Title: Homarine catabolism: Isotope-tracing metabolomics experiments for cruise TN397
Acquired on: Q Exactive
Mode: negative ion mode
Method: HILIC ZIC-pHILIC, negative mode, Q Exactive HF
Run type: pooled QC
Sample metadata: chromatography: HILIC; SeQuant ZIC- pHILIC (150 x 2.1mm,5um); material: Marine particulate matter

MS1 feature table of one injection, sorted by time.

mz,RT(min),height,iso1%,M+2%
288.909,9.05,8.4e4,-,-
328.169,9.05,4.0e4,-,-
80.964,9.07,5.2e5,-,-
130.888,9.07,4.4e5,-,-
94.924,9.07,3.5e5,-,-
132.867,9.07,8.4e4,-,-
188.015,9.07,6.6e4,-,-
258.098,9.07,5.1e4,-,-
215.009,9.07,4.5e4,-,-
185.021,9.07,4.1e4,-,-
216.089,9.08,6.2e4,-,-
150.030,9.08,4.2e4,-,-
156.997,9.10,9.0e4,-,-
332.916,9.13,6.7e4,-,-
208.110,9.13,4.0e4,-,-
128.891,9.14,3.8e5,-,-
162.095,9.14,8.3e4,-,-
109.941,9.14,5.5e4,-,-
180.066,9.14,4.6e4,-,-
289.070,9.16,1.7e5,-,-
291.067,9.16,5.9e4,-,-
61.998,9.17,5.9e4,-,-
248.053,9.19,2.4e5,-,-
259.936,9.19,7.9e4,-,-
412.148,9.19,6.3e4,-,-
248.766,9.19,5.3e4,-,-
97.018,9.19,4.1e4,-,-
61.017,9.21,4.1e5,-,-
96.921,9.22,7.8e4,-,-
186.043,9.22,4.9e4,-,-
196.064,9.24,1.8e5,-,-
148.062,9.24,4.7e4,-,-
93.045,9.24,4.5e4,-,-
99.019,9.25,1.2e5,-,-
213.073,9.30,4.3e4,-,-
185.082,9.31,4.1e4,-,-
94.924,9.38,3.7e5,-,-
166.061,9.39,5.2e4,-,-
61.027,9.39,4.3e4,-,-
61.001,9.41,1.6e5,-,-
114.019,9.41,6.6e4,-,-
80.024,9.42,9.8e4,-,-
225.089,9.42,5.1e4,-,-
115.014,9.42,4.1e4,-,-
61.036,9.42,4.1e4,-,-
76.987,9.45,1.4e5,-,-
107.043,9.47,3.7e5,-,-
76.969,9.47,3.1e5,-,-
116.024,9.47,1.2e5,-,-
149.046,9.47,1.1e5,-,-
172.062,9.47,9.6e4,-,-
195.044,9.47,6.7e4,-,-
84.027,9.47,6.5e4,-,-
158.046,9.47,6.0e4,-,-
116.001,9.47,5.9e4,-,-
137.046,9.47,4.9e4,-,-
98.035,9.47,4.5e4,-,-
76.003,9.47,4.5e4,-,-
259.130,9.54,4.8e4,-,-
257.939,9.56,2.0e5,-,-
92.024,9.57,4.6e5,-,-
152.995,9.57,2.0e5,-,-
114.055,9.57,1.1e5,-,-
61.017,9.59,3.3e5,-,-
99.019,9.59,1.2e5,-,-
129.055,9.61,4.1e4,-,-
61.017,9.62,1.7e5,-,-
250.049,9.62,7.0e4,-,-
96.921,9.67,7.5e4,-,-
109.040,9.68,4.6e5,-,-
169.051,9.68,4.1e4,-,-
160.027,9.68,4.0e4,-,-
318.061,9.70,7.3e4,-,-
130.888,9.71,4.5e5,-,-
94.924,9.71,3.6e5,-,-
61.017,9.73,2.7e5,-,-
99.019,9.73,1.1e5,-,-
282.084,9.76,5.3e4,-,-
480.909,9.79,4.7e4,-,-
187.097,9.82,6.7e4,-,-
80.024,9.84,1.0e5,-,-
92.024,9.87,4.9e5,6,-
245.086,9.87,7.6e4,-,-
452.137,9.88,5.0e4,-,-
61.001,9.90,1.5e5,-,-
450.140,9.91,1.4e5,-,-
61.017,9.94,1.3e5,-,-
412.147,9.94,4.0e4,-,-
414.163,9.96,7.2e4,-,-
61.001,9.97,1.3e5,-,-
105.018,9.97,6.9e4,-,-
94.924,9.99,3.8e5,-,-
162.095,10.01,3.3e5,7,-
167.012,10.01,1.1e5,-,-
61.998,10.01,4.4e4,-,-
202.040,10.02,7.7e4,-,-
143.045,10.02,4.5e4,-,-
96.985,10.02,4.4e4,-,-
194.803,10.02,4.4e4,-,-
166.063,10.04,9.5e4,-,-
155.011,10.04,8.2e4,-,-
290.073,10.04,4.9e4,-,-
291.067,10.07,1.1e5,-,-
164.038,10.07,4.2e4,-,-
289.070,10.08,3.1e5,-,-
141.066,10.08,1.0e5,-,-
204.037,10.08,5.7e4,-,-
134.882,10.11,4.4e4,-,-
99.019,10.14,9.3e4,-,-
131.001,10.14,5.5e4,-,-
96.921,10.16,6.9e4,-,-
167.012,10.19,2.5e5,-,-
99.019,10.20,8.8e4,-,-
498.991,10.20,5.2e4,-,-
91.029,10.22,3.3e5,-,-
61.017,10.22,1.4e5,-,-
187.061,10.24,6.7e4,-,-
61.017,10.28,2.0e5,-,-
99.019,10.30,9.5e4,-,-
327.120,10.33,1.2e5,-,-
110.925,10.34,2.4e5,-,-
215.009,10.34,4.1e4,-,-
130.040,10.36,2.8e5,-,-
514.995,10.36,4.5e4,-,-
500.322,10.36,4.4e4,-,-
216.089,10.36,4.1e4,-,-
61.017,10.37,1.1e5,-,-
658.665,10.37,4.1e4,-,-
92.927,10.39,5.2e5,-,-
96.921,10.40,7.2e4,-,-
838.671,10.40,5.4e4,-,-
245.114,10.40,4.8e4,-,-
352.989,10.40,4.5e4,-,-
840.003,10.43,4.0e4,-,-
61.001,10.45,6.4e4,-,-
836.009,10.45,6.0e4,-,-
99.019,10.47,7.3e4,-,-
110.916,10.47,6.9e4,-,-
127.050,10.47,6.7e4,-,-
693.336,10.47,4.2e4,-,-
167.020,10.50,2.2e5,-,-
621.999,10.50,5.0e4,-,-
355.984,10.51,1.5e5,-,-
515.993,10.51,1.1e5,-,-
517.990,10.51,7.7e4,-,-
436.488,10.51,7.6e4,-,-
596.496,10.51,6.1e4,-,-
625.993,10.51,4.8e4,-,-
270.112,10.51,4.2e4,-,-
356.983,10.53,2.0e5,-,-
464.986,10.53,1.6e5,-,-
460.992,10.53,1.6e5,-,-
491.488,10.53,6.0e4,-,-
569.994,10.53,5.5e4,-,-
136.032,10.53,5.2e4,-,-
694.002,10.53,4.8e4,-,-
498.991,10.53,4.6e4,-,-
99.019,10.54,7.2e4,-,-
458.996,10.54,4.3e4,-,-
498.325,10.54,4.3e4,-,-
61.017,10.56,8.6e4,-,-
302.981,10.56,4.6e4,-,-
178.949,10.57,4.1e4,-,-
145.069,10.59,2.1e5,-,-
330.481,10.59,1.5e5,-,-
277.093,10.59,1.1e5,18,-
119.089,10.59,1.0e5,-,-
164.086,10.59,9.3e4,-,-
106.922,10.60,2.1e5,-,-
354.986,10.60,1.7e5,-,-
160.061,10.60,1.3e5,-,-
410.985,10.60,7.4e4,-,-
345.130,10.60,7.3e4,-,-
203.056,10.60,6.6e4,-,-
380.489,10.60,4.2e4,-,-
624.995,10.62,8.2e4,-,-
358.980,10.62,8.0e4,-,-
437.486,10.62,8.0e4,-,-
252.973,10.62,7.4e4,-,-
438.485,10.62,5.3e4,-,-
571.991,10.62,4.6e4,-,-
514.994,10.62,4.1e4,-,-
125.945,10.64,2.7e5,-,-
696.665,10.64,4.4e4,-,-
91.966,10.65,1.4e5,-,-
299.986,10.65,1.3e5,-,-
836.675,10.65,5.0e4,88,-
785.003,10.65,4.5e4,-,-
144.969,10.67,3.6e5,-,-
301.983,10.67,3.1e5,-,-
303.980,10.67,2.4e5,-,-
462.990,10.67,2.0e5,-,-
329.483,10.67,1.8e5,-,-
328.484,10.67,1.7e5,-,-
246.982,10.67,1.6e5,-,-
305.977,10.67,1.1e5,-,-
331.480,10.67,1.0e5,-,-
357.981,10.67,9.5e4,-,-
623.996,10.67,9.3e4,-,-
124.006,10.67,9.2e4,-,-
